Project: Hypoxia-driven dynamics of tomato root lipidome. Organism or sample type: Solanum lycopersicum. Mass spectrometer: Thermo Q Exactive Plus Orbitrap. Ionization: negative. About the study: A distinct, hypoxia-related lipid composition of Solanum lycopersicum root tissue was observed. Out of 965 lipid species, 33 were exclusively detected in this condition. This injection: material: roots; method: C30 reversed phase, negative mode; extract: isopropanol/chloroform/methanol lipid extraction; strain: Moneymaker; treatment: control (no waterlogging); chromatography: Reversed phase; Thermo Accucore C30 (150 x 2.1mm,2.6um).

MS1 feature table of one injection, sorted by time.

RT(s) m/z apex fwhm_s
4 190.928 5.5e6 7
4 132.867 4.6e6 7
4 225.897 1.5e6 8
4 155.873 8.2e5 7
17 100.932 2.6e6 10
17 116.920 1.6e6 4
18 144.922 1.1e7 41
18 189.920 1.5e6 41
18 212.910 1.4e6 36
18 113.925 7.0e5 20
18 145.930 7.5e5 43
33 113.925 6.5e5 5
35 118.923 1.6e6 41
38 113.925 7.0e5 9
41 116.920 1.7e6 8
45 192.928 2.5e6 20
45 173.925 1.3e6 45
46 194.924 9.9e5 20
48 193.926 3.8e6 22
48 149.936 1.3e6 19
49 145.923 1.3e6 43
50 134.893 1.5e7 4
50 163.896 1.9e6 5
50 135.894 1.6e6 4
50 153.868 1.5e6 4
50 207.836 1.3e6 10
50 132.899 7.3e5 5
50 165.894 6.4e5 5
53 112.984 7.6e7 12
53 102.955 1.5e7 6
53 180.972 6.5e6 9
53 211.018 4.4e6 12
53 248.961 3.1e6 8
53 238.932 3.1e6 8
53 170.943 3.0e6 8
53 254.906 2.3e6 8
53 150.886 2.3e6 8
53 152.883 2.2e6 8
53 264.935 2.1e6 9
53 228.903 2.0e6 8
53 229.941 1.7e6 9
53 196.946 1.6e6 9
53 233.039 1.5e6 11
53 284.775 1.5e6 8
53 244.877 1.4e6 8
53 322.893 1.4e6 8
53 230.900 1.3e6 8
53 210.842 1.3e6 8
53 218.874 1.3e6 8
53 268.801 1.2e6 6
53 312.865 1.2e6 8
53 306.919 1.2e6 8
53 296.890 1.1e6 8
53 226.816 1.1e6 8
53 220.871 1.1e6 6
53 286.772 1.1e6 6
53 282.778 1.0e6 6
53 126.904 1.0e6 9
53 246.874 1.0e6 8
53 274.963 1.0e6 12
53 160.914 1.0e6 8
53 240.929 1.0e6 8
53 215.032 9.9e5 8
53 277.908 9.5e5 14
53 278.830 9.4e5 6
53 304.833 9.3e5 8
53 256.903 9.0e5 8
53 294.804 8.9e5 6
53 270.798 8.9e5 6
53 168.857 8.7e5 8
53 166.860 8.6e5 8
53 172.941 8.6e5 8
53 302.836 8.6e5 8
53 316.948 8.5e5 8
53 288.859 8.5e5 6
53 208.845 8.5e5 6
53 236.845 8.4e5 8
53 314.862 8.4e5 8
53 286.862 8.3e5 6
53 332.922 8.3e5 8
53 208.985 8.2e5 12
53 224.819 8.0e5 6
53 266.804 7.7e5 6
53 298.888 7.4e5 8
53 154.880 7.0e5 8
53 173.008 6.9e5 11
53 129.018 6.7e5 12
53 212.839 6.4e5 6
55 139.006 1.7e7 11
55 128.958 1.4e7 14
55 213.963 8.0e6 9
55 110.974 7.8e6 8
55 108.901 5.6e6 8
55 118.929 4.3e6 9
55 269.044 3.8e6 12
55 110.898 3.7e6 8
55 279.072 3.2e6 14
55 241.012 3.0e6 11
55 251.041 2.0e6 11
55 219.014 1.7e6 12
